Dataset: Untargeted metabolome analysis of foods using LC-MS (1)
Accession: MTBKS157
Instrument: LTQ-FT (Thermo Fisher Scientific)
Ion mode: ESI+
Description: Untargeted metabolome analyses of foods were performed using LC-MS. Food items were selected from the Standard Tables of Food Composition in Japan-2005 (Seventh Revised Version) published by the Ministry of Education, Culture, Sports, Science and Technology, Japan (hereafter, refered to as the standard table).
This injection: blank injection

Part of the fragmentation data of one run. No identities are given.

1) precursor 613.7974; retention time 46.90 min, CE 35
468.4980 0.15
470.5464 0.13
482.1251 0.10
487.3654 0.52
567.8470 1.00
584.7708 0.14
586.6437 0.20
593.0952 0.80
596.2482 0.84

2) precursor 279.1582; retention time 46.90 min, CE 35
90.8826 0.01
109.1255 0.01
149.0620 0.10
167.0832 0.08
183.2190 0.02
185.0802 0.02
195.1293 0.03
204.7921 1.00
230.0650 0.02
235.0345 0.01
237.2102 0.02
243.1192 0.04
251.1324 0.06
261.1734 0.11

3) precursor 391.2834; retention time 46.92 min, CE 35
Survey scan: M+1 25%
148.9995 1.00
149.9991 0.28
166.8905 0.19
168.0364 0.43
233.2497 0.07
262.1931 0.07
278.9252 0.16
279.9757 0.31
299.1170 0.09
317.2626 0.10
343.0438 0.06
346.1463 0.07
364.9583 0.06
374.1464 0.09

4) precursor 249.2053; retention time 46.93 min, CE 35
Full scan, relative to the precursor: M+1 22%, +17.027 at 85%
116.8518 0.15
146.0208 0.02
153.0322 0.02
173.0576 1.00
175.1043 0.09
190.9596 0.03
193.1226 0.06
203.2563 0.02
207.7866 0.03
209.2241 0.02
221.0754 0.01
231.0013 0.07

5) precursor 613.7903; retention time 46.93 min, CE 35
573.0262 0.31
595.2880 0.50
597.1163 1.00
607.5159 0.85

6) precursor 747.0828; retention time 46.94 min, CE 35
433.1870 0.18
617.3444 0.17
698.3386 0.91
703.9827 0.21
709.1432 1.00
711.0173 0.83
725.0280 0.23
727.1318 0.75
728.9354 0.66
735.5464 0.96

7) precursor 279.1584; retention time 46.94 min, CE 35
135.1409 0.02
148.9356 0.17
159.0463 0.02
167.0136 0.11
173.2137 0.03
203.1202 0.02
204.8262 1.00
216.8783 0.02
222.9298 0.01
230.2206 0.01
234.2392 0.03
235.0577 0.04
237.8141 0.08

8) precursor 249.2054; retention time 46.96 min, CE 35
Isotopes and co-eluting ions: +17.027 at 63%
97.0663 0.01
114.8573 0.28
116.9511 0.12
135.1266 0.02
173.0616 1.00
174.9861 0.14
191.0255 0.02
202.7789 0.02
207.1396 0.05
220.9741 0.01
231.0190 0.15
241.9937 0.01

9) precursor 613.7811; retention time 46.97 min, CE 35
356.0758 0.93
357.9600 1.00
487.3646 0.17
594.0442 0.20
596.3520 0.36

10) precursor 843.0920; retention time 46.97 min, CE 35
527.4335 0.39
737.6298 0.74
798.9785 0.40
802.0668 0.18
806.4349 1.00

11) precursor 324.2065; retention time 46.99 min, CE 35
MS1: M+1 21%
212.0535 0.03
268.1251 1.00

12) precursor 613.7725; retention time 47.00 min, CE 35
292.3061 0.74
315.9824 0.58
355.2244 0.31
407.4280 0.41
548.6204 1.00
554.9177 0.53
574.6987 0.26
577.9846 0.31
592.0601 0.43
593.1218 0.68
595.4240 0.60
596.2518 0.33

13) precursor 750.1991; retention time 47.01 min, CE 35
243.1488 0.60
427.4438 0.73
551.0858 0.18
661.7481 1.00
680.1066 0.22
713.7436 0.94
721.2936 0.26
731.8218 0.26
746.7899 0.52

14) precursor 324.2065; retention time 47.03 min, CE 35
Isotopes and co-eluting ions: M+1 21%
212.1774 0.02
268.1548 1.00

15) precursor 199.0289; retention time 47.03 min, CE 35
74.0078 0.05
79.0246 0.04
80.9154 0.10
93.0617 0.04
97.0482 0.06
107.0646 0.06
111.0495 0.05
120.9974 0.09
128.1113 0.04
129.0093 0.07
134.9751 0.07
155.0413 0.04
157.9644 1.00
180.9574 0.41

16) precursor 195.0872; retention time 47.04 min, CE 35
89.0188 0.03
133.1153 0.01
138.0956 1.00
139.0455 0.02
151.1446 0.11
154.0312 0.12
175.2220 0.03
177.0948 0.04

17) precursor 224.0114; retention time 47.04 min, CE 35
95.0518 0.24
178.1018 0.05
182.9424 1.00
194.1225 0.03
200.7788 0.11
204.1152 0.02
206.1375 0.03
206.8083 0.02

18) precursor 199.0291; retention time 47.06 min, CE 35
69.8961 0.05
78.9457 0.16
83.0989 0.12
84.9981 0.05
85.9142 0.05
94.0336 0.06
96.9297 0.05
100.0230 0.08
107.0138 0.17
125.0706 0.04
156.9709 0.10
158.0041 1.00
162.8439 0.05
180.8768 0.31

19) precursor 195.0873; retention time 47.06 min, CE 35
89.0055 0.02
132.9069 0.02
137.9545 1.00
139.0775 0.02
151.1067 0.03
153.0239 0.02
153.9408 0.09
162.9473 0.01
177.1137 0.13

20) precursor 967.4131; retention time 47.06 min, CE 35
879.7475 1.00
881.8234 0.70
950.4597 0.51

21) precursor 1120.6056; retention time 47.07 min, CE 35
765.9033 0.50
778.1801 0.58
1039.9211 0.43
1110.2478 1.00

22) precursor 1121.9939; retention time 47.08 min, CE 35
628.1078 0.11
666.7997 0.05
678.0868 0.06
778.3463 0.22
790.3065 0.36
858.1080 0.04
872.9415 0.05
878.0146 0.15
879.3461 0.05
890.0675 0.45
990.0762 1.00
991.1279 0.27
1057.9353 0.14
1098.5947 0.12

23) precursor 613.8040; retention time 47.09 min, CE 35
221.9497 0.93
402.2850 0.37
594.9184 1.00

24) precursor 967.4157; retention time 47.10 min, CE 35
435.3448 0.16
762.5033 0.46
859.4815 0.17
882.8300 0.61
920.0975 0.58
923.2102 0.22
930.4352 0.37
948.8276 1.00
951.7265 0.46

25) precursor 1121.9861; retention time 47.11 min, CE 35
543.2366 0.16
666.0427 0.11
704.1884 0.13
778.1302 0.11
869.9191 0.07
877.9678 0.16
878.8739 0.02
890.1152 0.26
969.8722 0.32
988.9667 0.23
990.0806 1.00
991.3339 0.13

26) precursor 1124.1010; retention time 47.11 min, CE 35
991.0105 1.00
992.0887 0.80

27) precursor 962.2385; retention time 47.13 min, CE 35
732.9880 0.09
841.0996 0.11
893.6944 0.26
925.9532 0.13
940.4714 0.57
943.7531 1.00

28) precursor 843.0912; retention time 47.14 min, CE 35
689.8630 1.00

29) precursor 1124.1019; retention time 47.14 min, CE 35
583.2025 1.00
992.0497 0.53
1081.5985 0.59

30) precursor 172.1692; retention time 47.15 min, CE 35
88.8836 0.03
102.9726 0.08
130.9789 1.00
136.0914 0.02
149.0863 0.04
151.0231 0.12
154.1643 0.52
155.0748 0.81

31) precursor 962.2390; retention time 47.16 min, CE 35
698.0800 0.19
837.1440 1.00
848.9285 0.54

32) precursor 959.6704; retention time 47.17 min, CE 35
512.7562 0.30
602.1830 0.24
836.7203 1.00
890.3746 0.09
908.1212 0.09
928.5900 0.41

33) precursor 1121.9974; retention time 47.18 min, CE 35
468.2395 0.06
554.1124 0.04
635.1392 0.08
679.0758 0.29
766.3101 0.37
777.0930 0.06
778.0001 0.21
779.1066 0.05
878.1035 0.32
879.0822 0.42
890.1266 0.26
969.9525 0.15
989.9498 1.00
991.0292 0.44

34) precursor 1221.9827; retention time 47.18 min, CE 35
350.3791 0.07
441.8184 0.05
680.7995 0.12
867.3812 0.05
878.0356 0.36
879.0867 0.05
890.3340 0.17
907.9236 0.08
978.0607 0.09
990.0345 0.64
990.8630 0.11
1090.0854 1.00
1091.3313 0.42
1178.7316 0.04

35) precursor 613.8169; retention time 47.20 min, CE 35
484.6879 0.31
562.3974 0.29
567.2479 0.54
570.1481 0.13
573.2397 0.12
576.0908 1.00
595.4872 0.35
596.4814 0.33

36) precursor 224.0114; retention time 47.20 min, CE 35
139.9578 0.03
182.8960 1.00
192.2067 0.05
207.1186 0.25

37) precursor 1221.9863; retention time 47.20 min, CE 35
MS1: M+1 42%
777.9730 0.05
779.2559 0.05
878.1462 0.26
879.0630 0.08
890.2534 0.09
923.7400 0.05
978.1056 0.26
978.8772 0.07
990.0526 0.27
991.0507 0.11
1070.2183 0.06
1090.0762 1.00
1091.0367 0.19
1108.0835 0.06

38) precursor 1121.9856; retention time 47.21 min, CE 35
575.2627 0.04
633.7596 0.08
666.1101 0.04
678.3387 0.04
768.1519 0.06
778.1182 0.28
858.1661 0.09
878.0002 0.20
878.9680 0.08
890.1184 0.39
891.0464 0.09
970.3369 0.06
990.0815 1.00
991.1067 0.21

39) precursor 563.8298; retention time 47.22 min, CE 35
381.3405 0.22
382.9935 0.54
395.9834 0.61
483.5828 0.75
517.4358 0.60
539.0783 0.68
547.2512 1.00

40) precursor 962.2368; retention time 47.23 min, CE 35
740.7307 1.00

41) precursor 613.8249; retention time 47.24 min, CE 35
341.2762 0.33
554.5076 1.00
594.0756 0.41
596.4164 0.53
597.1514 0.29
604.6645 0.57

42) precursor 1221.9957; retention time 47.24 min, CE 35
645.9210 0.04
766.1277 0.04
858.2072 0.04
866.0112 0.07
878.0172 0.10
890.0829 0.16
958.1298 0.08
978.1317 0.24
979.0819 0.12
990.0112 0.60
991.0732 0.31
1069.6621 0.05
1089.9734 1.00
1091.1273 0.24

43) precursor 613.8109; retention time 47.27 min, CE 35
301.2487 0.50
410.3715 0.16
448.2932 0.16
453.0709 0.25
493.9758 0.16
509.2365 0.45
524.1876 0.13
566.6758 0.25
568.9585 0.14
571.8308 0.09
575.7045 0.59
591.3454 0.19
595.2795 0.29
596.0803 1.00

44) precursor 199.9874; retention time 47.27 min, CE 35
84.0788 0.02
129.1247 0.01
157.1874 0.02
158.8882 1.00
176.8223 0.03
182.1292 0.05

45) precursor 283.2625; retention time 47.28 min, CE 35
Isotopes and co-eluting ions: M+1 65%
111.0537 0.04
119.0602 0.05
125.1102 0.04
135.1362 0.07
149.9854 0.05
177.2054 0.05
191.1467 0.05
223.1467 0.11
237.9437 0.04
241.2144 0.06
242.0048 0.20
247.1833 0.36
253.0398 0.08
265.1119 1.00

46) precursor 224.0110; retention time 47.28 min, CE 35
174.1566 0.01
178.1575 0.01
179.0705 0.01
182.9179 1.00
185.8171 0.01
207.0228 0.32
208.9420 0.01
214.9454 0.02

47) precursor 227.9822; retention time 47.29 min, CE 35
87.9475 0.02
113.0721 0.02
164.0388 0.03
186.9370 1.00
191.2424 0.03
210.1398 0.05
210.9821 0.02
213.1548 0.03

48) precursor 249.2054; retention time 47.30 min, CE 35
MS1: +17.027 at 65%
100.9186 0.08
114.9962 0.15
124.9913 0.03
143.8610 0.03
165.0783 0.02
172.9632 1.00
175.0134 0.12
182.9230 0.09
191.1413 0.04
193.0810 0.02
231.0465 0.03
237.7728 0.03

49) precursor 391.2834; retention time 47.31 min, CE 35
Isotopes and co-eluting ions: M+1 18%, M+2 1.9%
149.0403 1.00
149.9131 0.40
167.0723 0.09
168.0961 0.22
260.2377 0.06
261.3022 0.21
278.8678 0.29
279.9216 0.19
289.1969 0.22
305.1435 0.13
328.1731 0.18
346.3515 0.23
374.2182 0.37

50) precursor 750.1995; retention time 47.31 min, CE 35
237.8221 0.97
660.5026 0.29
694.3744 1.00
705.0231 0.80
731.3478 0.46
731.9598 0.70

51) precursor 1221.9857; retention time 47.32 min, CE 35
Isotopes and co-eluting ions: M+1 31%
746.2143 0.03
767.5131 0.05
858.1445 0.05
863.9934 0.03
866.1132 0.07
878.1702 0.08
879.0297 0.06
880.1501 0.05
890.0800 0.12
970.1787 0.06
978.2626 0.03
990.0630 0.55
1025.2688 0.03
1090.1238 1.00

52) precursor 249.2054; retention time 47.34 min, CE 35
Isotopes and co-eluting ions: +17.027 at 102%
114.8813 0.16
116.8460 0.08
146.0063 0.02
172.9188 1.00
174.1840 0.02
174.8321 0.07
203.0768 0.06
207.0909 0.01
231.1703 0.15

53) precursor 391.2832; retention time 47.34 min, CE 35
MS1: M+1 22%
141.0201 0.14
148.9531 1.00
149.8984 0.54
167.1200 0.53
167.8769 0.29
239.2661 0.13
260.9500 0.38
261.8668 0.18
279.8076 0.55
343.2905 0.17
351.1180 0.13
355.9721 0.14
362.8053 0.13
383.2419 0.19

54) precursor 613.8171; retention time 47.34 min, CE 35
165.9202 0.18
358.3835 0.25
487.2153 0.28
568.6010 0.15
569.4750 0.33
575.2637 0.22
576.3392 0.84
587.7953 0.10
595.2186 0.16
596.0707 0.34
597.1065 0.80
608.9067 1.00

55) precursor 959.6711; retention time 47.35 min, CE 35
928.8852 1.00
938.6429 0.34

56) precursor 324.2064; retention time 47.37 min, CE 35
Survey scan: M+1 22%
212.0352 0.03
268.1777 1.00
306.1569 0.01
307.8938 0.01

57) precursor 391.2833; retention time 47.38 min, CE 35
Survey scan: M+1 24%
148.8689 1.00
150.0280 0.82
167.0258 0.77
261.2702 0.42
279.1948 0.27
279.9843 0.79
291.2012 0.21
326.9394 0.36
333.4061 0.22
334.1605 0.15
342.9990 0.15
356.2776 0.22
373.6971 0.39
375.2530 0.18

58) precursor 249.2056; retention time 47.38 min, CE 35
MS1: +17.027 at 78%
97.0045 0.04
100.9479 0.03
114.8630 0.32
123.1607 0.05
133.1754 0.02
138.0339 0.02
172.9536 1.00
174.9413 0.06
189.0751 0.04
195.2091 0.02
207.8044 0.02
208.9548 0.06
216.9710 0.03
230.8893 0.05

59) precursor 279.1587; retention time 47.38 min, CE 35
104.9546 0.03
148.9785 0.08
153.0132 0.05
167.0436 0.08
204.1373 0.05
204.8339 1.00
206.9418 0.02
208.1137 0.02
223.0063 0.02
234.9103 0.03
243.2089 0.03
250.9418 0.03
261.1873 0.16
262.0607 0.03

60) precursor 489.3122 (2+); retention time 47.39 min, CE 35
221.3011 0.05
251.8774 0.13
273.5771 0.50
309.3224 0.04
429.9893 0.20
470.7625 0.06
472.3083 1.00
474.0894 0.06
480.7914 0.39
548.7693 0.08
573.6894 0.06
608.7434 0.04
663.4012 0.13
696.0417 0.08
